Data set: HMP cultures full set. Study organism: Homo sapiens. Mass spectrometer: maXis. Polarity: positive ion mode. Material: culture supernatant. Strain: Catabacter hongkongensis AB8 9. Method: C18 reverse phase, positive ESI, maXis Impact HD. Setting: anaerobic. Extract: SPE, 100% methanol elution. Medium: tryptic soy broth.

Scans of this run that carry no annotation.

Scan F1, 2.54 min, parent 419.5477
86.0595:4 116.0210:2 120.0293:7 127.0323:8 133.0035:7 155.0148:24 183.0702:13 212.9963:13 217.0412:22 218.0446:3 230.0151:100 231.0163:10 240.0683:4 245.0235:12 252.0265:10 337.0797:36 338.0826:5 365.0625:30 366.0648:5 399.0325:14 400.0365:3

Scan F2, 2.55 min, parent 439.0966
86.0575:37 98.0165:5 116.0186:24 125.9980:4 183.0679:49 184.0704:5 185.0822:2 211.0501:100 212.0529:11 213.0640:5 229.0525:35 230.0566:4 296.1003:4 324.0842:53 325.0872:9 326.0635:32 327.0680:5 439.0972:76

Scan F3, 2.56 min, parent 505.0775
86.0575:7 136.0150:17 229.0529:100 230.0555:13 249.0489:11 277.0323:4

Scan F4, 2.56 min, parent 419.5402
86.0581:8 116.0188:2 120.0272:9 127.0299:10 133.0015:8 155.0120:25 183.0681:12 212.9924:14 217.0371:23 218.0409:3 230.0112:100 231.0137:11 240.0615:3 245.0185:14 252.0222:11 253.0281:2 337.0745:39 338.0772:8 365.0572:32 366.0591:5 399.0248:12 400.0278:2

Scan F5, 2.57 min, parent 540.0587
84.0058:3 86.0560:20 98.0143:3 120.0247:3 125.9967:4 138.0276:3 141.0368:7 155.0462:13 167.0394:3 183.0274:8 183.0644:16 195.0224:5 200.0467:73 201.0501:8 211.0459:12 215.0393:100 216.0403:11 228.0286:19 229.0464:3 294.0453:5 308.0551:8 312.0500:4 316.0396:7 325.0371:3 391.0520:4 409.0523:5 418.0450:6 537.0534:6

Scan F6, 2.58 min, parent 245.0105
98.0122:12 103.0040:2 111.9701:1 120.0226:61 121.0247:4 126.0175:2 130.9862:2 152.9917:6 153.9990:47 155.0009:3 172.0287:7 217.0283:9 218.0349:1 245.0101:100

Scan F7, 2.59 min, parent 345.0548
83.0203:3 86.0547:26 92.9991:2 95.0147:3 110.0179:100 111.0201:6 116.0143:32 137.9995:6 161.0318:2 165.9811:6 178.0482:33 179.0510:4 183.0612:7 206.0302:4 211.0428:4 217.0439:6 223.0477:53 224.0507:6 229.0448:61 230.0472:7 234.0110:6 251.0296:81 252.0316:11 261.0107:2 279.0111:2 319.0574:3 330.0330:2

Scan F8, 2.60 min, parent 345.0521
86.0540:25 107.0093:2 110.0168:100 111.0194:4 116.0130:37 117.0151:2 137.9968:5 165.9789:7 166.9808:2 178.0463:29 179.0483:2 183.0601:6 206.0280:3 211.0401:5 217.0437:7 223.0465:50 224.0462:6 229.0424:60 230.0459:8 233.0252:3 234.0090:6 251.0278:81 252.0276:10 319.0557:3 330.0302:4

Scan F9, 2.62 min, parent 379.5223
84.0031:23 102.0047:51 118.0283:100 120.0215:26 141.0318:11 143.0475:59 169.0154:11 169.0510:8 171.0288:50 183.0230:15 194.0296:8 199.0109:25 217.0270:93 218.0302:18 226.9918:62 227.9948:8 229.0063:34 245.0088:71 246.0105:10 268.0346:55 269.0366:7 273.0239:9 316.0120:13 326.0120:25 342.0131:10 344.0141:82 345.0168:13 373.9872:11

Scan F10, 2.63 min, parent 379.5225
84.0029:17 86.0540:11 102.0046:47 118.0278:100 120.0216:24 141.0331:7 143.0476:54 169.0166:11 169.0514:10 171.0294:40 183.0220:14 194.0287:7 199.0111:24 217.0271:71 218.0327:11 226.9922:48 229.0060:34 244.0094:15 245.0089:70 246.0141:13 247.0070:7 268.0347:57 316.0111:8 326.0101:16 342.0169:8 344.0132:64 345.0160:9 373.9896:7

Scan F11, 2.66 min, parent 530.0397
86.0539:2 120.0215:4 127.0245:14 155.0061:19 229.0436:100 230.0459:13 274.0223:4 284.0016:2 302.0034:10 303.0051:2 376.0410:8 399.0089:4 530.0399:13

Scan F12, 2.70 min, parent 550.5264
86.0543:3 116.0135:4 120.0223:5 127.0246:5 132.9966:5 136.0094:28 137.0122:3 155.0061:19 183.0604:10 212.9850:11 217.0286:15 230.0022:100 231.0042:13 235.0306:17 236.0322:3 240.0539:4 245.0097:10 252.0121:5 263.0125:9 337.0602:14 338.0627:2 360.0176:4 365.0421:19 366.0460:4 399.0092:4

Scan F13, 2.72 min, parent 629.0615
86.0548:24 120.0217:38 127.0246:35 147.0037:13 155.0061:66 183.0609:48 211.0427:25 213.0230:13 215.0374:12 217.0287:30 229.0444:48 230.0031:20 244.0083:12 245.0099:19 246.0243:13 284.0017:13 286.0381:11 302.0011:22 328.0643:100 329.0683:21 360.0185:31 383.0436:49 384.0482:15 399.0101:12 425.0156:12 512.0439:14 627.0455:54 629.0596:73

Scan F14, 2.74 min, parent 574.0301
86.0542:18 110.0183:19 116.0145:100 120.0229:22 127.0269:6 142.0175:12 171.0664:8 183.0608:14 187.0184:49 188.0186:12 211.0421:10 214.9994:22 215.0343:40 217.0281:7 219.0453:6 223.0493:8 229.0435:32 244.0100:11 247.0245:10 251.0291:11 326.0518:9 328.0609:10 343.9849:6 344.0168:6 426.0147:7 474.5162:31 475.0186:15 475.5219:6

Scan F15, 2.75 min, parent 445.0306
86.0532:5 91.0104:3 116.0141:7 118.9917:5 120.0223:12 127.0248:16 136.0099:100 137.0119:10 155.0067:19 183.0606:4 217.0284:27 218.0316:3 229.0447:62 230.0450:8 235.0310:64 236.0344:9 245.0115:20 246.0134:4 252.0143:3 263.0125:15 286.0387:14 302.0037:3 337.0596:4 360.0146:5 383.0443:55 384.0485:11 399.0107:34 400.0142:7

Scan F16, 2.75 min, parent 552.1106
86.0538:16 98.0118:4 125.9947:3 183.0609:27 184.0648:2 200.0449:3 211.0422:34 212.0453:4 229.0445:100 230.0002:5 230.0468:12 306.0701:3 324.0721:26 325.0715:3 326.0517:4 342.0757:11 343.0744:4 421.0799:4 439.0825:9 552.1089:80

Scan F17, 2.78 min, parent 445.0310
86.0544:5 91.0091:4 118.9919:4 120.0225:10 127.0255:11 136.0101:100 137.0121:8 138.0156:2 155.0067:20 183.0626:3 217.0293:22 218.0308:3 229.0445:51 230.0483:7 233.0146:3 235.0314:46 236.0345:3 245.0123:17 246.0133:3 263.0130:16 264.0172:3 286.0400:9 360.0178:3 365.0474:3 383.0453:43 384.0491:9 399.0119:24 400.0104:5

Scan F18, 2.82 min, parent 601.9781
86.0542:8 116.0148:53 117.0175:5 120.0235:31 136.0112:5 167.0019:37 183.0623:4 211.0425:5 214.9813:9 217.0306:100 218.0315:14 229.0449:15 230.0035:5 242.9644:5 245.0107:55 246.0141:7 256.9716:6 263.0142:16 339.9709:71 340.9733:15 342.0190:6 360.0204:92 361.0221:22 458.9881:40 459.9928:10 486.9684:32 487.9724:7 601.9751:8

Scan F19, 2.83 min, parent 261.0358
86.0554:22 91.0096:4 103.0031:6 105.0217:4 112.9806:2 114.0375:6 120.0236:100 121.0254:12 129.0087:4 130.9860:3 132.0192:9 170.0229:3 188.0531:18 189.0617:2 216.0359:16 217.0374:3 233.0571:14 234.0568:2 261.0367:80

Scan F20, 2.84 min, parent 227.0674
86.0551:40 87.0561:3 97.0178:3 98.0510:2 99.0553:5 106.9984:4 109.0355:3 114.0374:12 126.0259:3 138.9933:3 142.9788:3 148.0448:3 153.9976:3 154.1098:2 181.0217:5 182.0674:19 183.0603:5 199.0931:6 227.0685:100

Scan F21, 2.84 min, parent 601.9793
86.0552:14 116.0150:58 120.0234:22 136.0107:7 167.0023:29 183.0605:10 195.0195:8 211.0440:6 214.9798:9 215.0375:7 217.0302:100 218.0324:12 229.0467:20 230.0049:13 245.0090:52 246.0102:8 263.0138:30 326.0530:15 339.9718:79 340.9739:16 344.0197:6 360.0229:98 361.0227:24 458.9868:42 459.9854:11 486.9703:33 487.9670:9 601.9861:6

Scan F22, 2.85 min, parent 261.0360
85.0002:3 86.0534:26 98.0171:3 102.9868:3 103.0092:3 105.0182:5 113.0568:3 113.9883:6 114.0379:15 117.0054:3 118.0072:3 120.0232:100 121.0309:4 130.9843:4 131.0091:3 132.0229:4 145.9791:3 148.0078:5 159.9979:4 188.0542:35 189.0559:5 198.0348:3 216.0387:6 217.0312:3 233.0534:35 234.0620:5 243.0470:3 261.0360:92

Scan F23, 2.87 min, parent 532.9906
86.0552:8 98.0142:3 104.0023:6 116.0154:33 117.0146:3 120.0233:25 121.0281:3 127.0261:4 145.9944:10 155.0081:6 173.9767:8 183.0605:3 215.0342:6 217.0305:68 218.0347:10 229.0444:24 230.0473:3 245.0123:100 246.0162:15 263.0139:14 264.0151:3 270.9820:60 271.9854:9 360.0211:94 361.0229:14 389.9977:6 417.9803:10 530.0422:5

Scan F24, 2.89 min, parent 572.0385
183.0618:3 196.9991:38 198.0015:3 217.0308:12 229.0467:100 230.0489:13 245.0115:3 316.0157:24 317.0179:4 343.9979:14 345.0012:3 441.0060:3 473.0511:5

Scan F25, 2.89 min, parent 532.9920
98.0133:6 104.0021:6 114.0381:7 116.0151:30 117.0192:3 120.0224:23 127.0259:8 145.9916:12 155.0073:9 173.9745:8 181.0107:4 195.0227:5 213.0585:6 217.0305:50 218.0328:9 229.0458:26 230.0498:10 241.0403:3 245.0120:100 246.0154:17 263.0127:12 270.9831:59 271.9846:7 342.0174:4 360.0211:74 361.0262:13 390.0056:4 417.9816:6

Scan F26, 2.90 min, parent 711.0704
86.0556:44 120.0236:16 169.0524:18 181.0111:17 183.0644:15 195.0198:14 199.0146:39 200.0436:14 215.0368:14 217.0314:20 226.9975:21 229.0474:34 230.0047:15 244.0112:18 244.9994:22 298.0345:23 323.0229:13 326.0556:27 331.0039:18 342.0174:14 344.0193:100 345.0104:13 397.0543:21 428.0127:69 496.0775:21 583.0468:25 632.7006:14 673.0237:16

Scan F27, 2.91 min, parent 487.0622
105.0209:10 116.0148:3 117.0007:5 120.0229:3 129.0088:5 130.0033:6 131.0090:3 132.0180:41 133.0224:4 144.0128:3 146.0272:3 169.0546:3 188.0546:51 189.0576:9 215.0377:100 216.0385:9 229.0264:14 230.0296:4 245.0494:25 272.0340:3 273.0313:45 274.0347:7 370.0378:4 374.0311:42 375.0334:6 441.0786:4 469.0580:5 487.0617:55

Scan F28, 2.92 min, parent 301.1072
81.0314:5 84.0406:75 85.0635:4 95.0423:2 101.0581:3 102.0443:2 112.0233:4 129.0411:54 130.0257:37 131.0254:2 147.0444:35 148.0477:2 156.0393:2 172.0964:2 238.1069:6 265.0887:3 265.1064:3 283.1035:7 284.0891:9 285.0905:2 301.1071:100

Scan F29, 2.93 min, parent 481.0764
86.0546:9 116.0150:25 120.0227:3 128.0458:3 154.0133:3 156.0300:6 183.0625:44 184.0670:4 211.0451:71 212.0477:9 215.0374:4 229.0473:9 253.0358:100 254.0383:10 326.0553:51 327.0545:10 338.0863:10 366.0668:13

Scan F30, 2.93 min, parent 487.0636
86.0554:3 105.0199:4 116.0150:5 117.0033:3 120.0243:4 130.0036:2 132.0191:27 133.0216:4 146.0267:3 188.0553:45 189.0580:5 215.0379:100 216.0415:13 229.0272:10 245.0496:19 246.0508:3 257.0063:3 272.0342:5 273.0316:50 274.0360:8 370.0384:3 374.0327:44 375.0347:11 388.0426:2 441.0786:3 487.0630:50

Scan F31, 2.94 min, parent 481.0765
86.0562:12 110.0191:3 116.0156:31 120.0237:7 128.0467:11 136.0119:2 147.0154:2 156.0305:3 171.0690:2 183.0626:29 184.0650:3 195.0191:3 211.0452:68 212.0485:5 215.0384:17 229.0475:8 245.0139:2 251.0302:2 253.0358:100 254.0389:12 326.0548:38 327.0605:5 328.0692:3 338.0853:11 339.0905:2 366.0659:8 367.0679:3 441.0410:3

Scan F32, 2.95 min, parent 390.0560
86.0556:9 98.0493:2 105.0227:2 115.0009:8 117.0044:4 119.0154:4 120.0233:24 121.0254:2 130.0049:9 131.0103:4 132.0182:47 133.0222:2 158.0222:3 159.0290:5 160.0062:2 188.0555:100 189.0568:14 217.0711:3 231.0416:11 245.0506:19 273.0319:31 274.0348:7 277.0258:90 278.0284:19 390.0559:79

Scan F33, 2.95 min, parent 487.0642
86.0559:10 105.0201:13 116.0163:21 117.0153:5 120.0266:8 126.0320:6 129.0099:7 132.0181:62 133.0233:6 146.0231:6 154.0168:5 181.0131:6 188.0569:59 189.0640:5 215.0375:100 216.0398:10 229.0280:16 229.0495:13 230.0545:5 244.0152:5 245.0480:14 254.0311:6 272.0254:8 273.0345:42 274.0381:6 374.0302:40 375.0336:8 487.0639:56

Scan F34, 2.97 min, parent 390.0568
86.0561:5 105.0187:6 116.0188:2 117.0037:4 120.0240:22 130.0057:7 131.0087:5 132.0177:35 133.0209:4 143.0195:4 144.0155:4 146.0295:3 158.0146:3 159.0324:6 188.0550:100 189.0603:9 231.0421:8 245.0498:21 273.0319:41 274.0378:5 277.0254:94 278.0263:13 279.0315:2 390.0565:57

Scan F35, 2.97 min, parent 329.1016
112.0354:4 116.0177:14 117.0227:1 118.9657:1 120.0023:2 120.0255:2 130.0403:2 143.9858:1 145.9632:2 158.0176:9 159.0193:2 175.0372:11 178.0111:2 183.0247:1 216.9814:2 218.0254:2 226.1089:3 235.9494:1 239.0008:1 269.0970:2 270.0810:6 271.0804:2 273.0060:1 303.0009:6 311.0970:3 312.0830:15 313.0870:2 329.1017:100

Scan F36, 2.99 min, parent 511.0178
130.0045:30 131.0068:2 157.9865:3 227.0125:50 228.0154:6 229.0485:19 230.0509:2 254.9944:100 255.9970:18 282.9764:44 283.9787:8 379.9830:7 380.9850:3

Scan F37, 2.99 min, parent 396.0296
137.9913:5 140.0049:8 154.0509:26 155.0526:2 166.0452:2 182.0321:6 194.0272:29 195.0300:6 195.0581:5 212.0213:3 223.0406:100 224.0435:11 225.0465:3 236.0273:3 251.0219:27 252.0250:3 269.0246:12 279.0042:45 280.0057:6 350.0444:14 378.0269:4 396.0285:20

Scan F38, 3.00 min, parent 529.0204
130.0039:43 131.0065:6 157.9880:4 209.0109:2 227.0124:74 228.0157:13 229.0479:22 230.0486:3 254.9940:100 255.9968:16 282.9760:56 283.9782:10 379.9833:13 380.9867:3

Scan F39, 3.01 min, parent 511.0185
130.0044:28 131.0074:2 227.0123:48 228.0147:7 229.0481:16 230.0508:2 244.9980:2 254.9945:100 255.9972:14 282.9761:50 283.9802:7 379.9840:5

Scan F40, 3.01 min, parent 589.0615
86.0562:3 132.9775:4 133.9610:8 148.0419:2 150.9798:27 151.9641:3 151.9814:2 162.9741:13 183.9896:5 219.0112:21 229.0483:22 230.0502:2 236.0297:40 237.0283:5 245.0010:2 264.0117:28 265.0150:5 326.0561:100 327.0581:19 328.0622:2

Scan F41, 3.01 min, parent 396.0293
84.0407:6 86.0546:13 116.0149:7 126.0337:9 136.0114:6 140.0052:9 154.0155:17 154.0509:33 183.0614:6 185.0204:13 194.0312:25 195.0045:11 195.0242:7 195.0594:8 212.0189:68 213.0230:10 219.0086:8 223.0410:100 224.0415:15 229.0496:51 251.0265:29 269.0248:11 279.0042:52 325.0487:10 350.0459:14 353.0351:28 354.0370:6 396.0278:26

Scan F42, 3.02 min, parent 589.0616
86.0560:4 120.0244:2 132.9772:2 133.9617:5 150.9800:14 151.9643:3 162.9747:10 183.9904:7 215.0386:4 219.0112:15 229.0475:18 236.0300:35 237.0328:4 244.9989:4 264.0122:30 265.0132:5 318.9966:5 326.0561:100 327.0596:20 328.0593:2 346.9773:4 361.0207:2

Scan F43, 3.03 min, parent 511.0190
86.0545:5 116.0168:4 120.0241:7 125.9954:3 130.0044:39 131.0067:4 136.0110:4 158.0491:3 171.0698:4 183.0668:10 195.0295:5 217.0343:4 227.0131:65 228.0154:15 229.0492:17 245.0011:14 245.9983:3 251.0174:3 252.9785:3 254.9942:100 255.9995:19 281.0167:5 282.9744:45 283.9829:3 342.0367:3 379.9796:6 455.0596:4 511.0206:4

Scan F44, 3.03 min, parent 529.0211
86.0559:13 116.0173:6 120.0270:4 127.0280:13 130.0042:26 155.0085:12 157.9873:5 211.0447:5 215.0386:6 217.0315:11 227.0121:69 228.0147:9 229.0486:100 230.0484:8 244.0154:4 245.0152:9 254.9942:87 255.9961:13 257.0043:5 281.0199:5 282.9737:38 283.9820:6 296.0238:5 298.9716:6 302.0097:9 379.9845:6 380.9999:5 522.0590:5

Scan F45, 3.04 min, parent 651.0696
129.9902:3 147.0074:9 184.0466:2 211.0484:2 215.0397:3 226.9972:3 229.0507:3 230.0093:2 244.0163:100 245.0184:13 309.0383:16 310.0471:3 326.0572:3 408.0609:7 409.0623:2

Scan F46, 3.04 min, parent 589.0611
86.0563:14 116.0172:5 120.0248:8 130.0056:6 132.9763:8 133.9608:8 148.0419:4 150.9797:24 151.9814:4 162.9745:16 183.0664:9 183.9907:12 191.0257:4 195.0252:6 211.0484:8 212.0489:5 215.0397:25 219.0105:18 229.0490:43 230.0078:7 236.0300:38 237.0258:10 245.0035:5 264.0112:29 265.0169:5 302.0472:6 326.0558:100 327.0616:20

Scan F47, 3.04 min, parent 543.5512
86.0565:24 116.0163:100 119.9983:28 120.9827:6 136.0128:6 147.9821:6 151.0521:11 183.0654:6 194.0277:9 207.0185:17 211.0461:6 217.0121:10 217.0313:8 217.9932:6 227.0129:5 227.9967:7 229.0493:52 230.0050:6 230.0536:7 233.0311:33 234.0365:8 261.0117:12 337.0041:5 341.0270:11 358.0197:5 364.0114:11 376.0002:6 381.0346:6

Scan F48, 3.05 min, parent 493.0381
124.0179:5 137.9901:5 140.0061:3 152.0007:3 154.0518:5 194.0278:87 195.0307:11 215.0399:13 223.0412:60 224.0434:7 251.0234:22 252.0268:3 269.0258:8 279.0049:100 280.0080:16 348.0308:29 349.0334:6 376.0138:32 377.0164:7 447.0535:17 448.0552:4 475.0362:3 493.0383:19

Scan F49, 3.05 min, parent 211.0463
81.9914:6 84.9243:4 86.0559:9 93.0224:4 95.9970:3 97.0232:3 98.0123:5 109.0128:2 115.0235:3 115.0359:4 121.0354:3 127.9672:2 138.0279:21 139.0197:8 154.0011:3 165.0479:2 167.9975:3 169.9345:3 183.0634:8 184.0469:11 187.0420:3 192.0194:3 194.0238:2 195.0505:3 197.0355:2 209.0674:3 211.0464:100

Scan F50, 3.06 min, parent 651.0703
86.0557:4 116.0177:2 120.0242:4 129.9903:4 147.0081:9 169.0560:2 183.0634:3 195.0226:2 211.0462:3 215.0397:7 226.0142:2 226.9965:4 229.0490:7 230.0092:4 244.0164:100 245.0166:14 263.0176:2 309.0373:15 326.0611:4 408.0582:5 409.0592:2 439.0309:2 649.0208:2 651.0658:2

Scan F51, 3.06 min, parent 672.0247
86.0562:9 116.0157:19 145.9662:16 161.9910:4 183.0640:46 184.0674:8 187.9571:6 211.0464:74 212.0469:8 215.9392:5 229.0468:13 231.0160:11 233.9431:67 234.9447:9 244.9992:5 251.9447:60 252.9469:7 258.9964:5 318.9926:87 319.9954:14 326.0578:100 327.0594:19 346.9747:46 347.9810:10 443.9833:53 444.9837:14 557.0145:23 558.0180:8
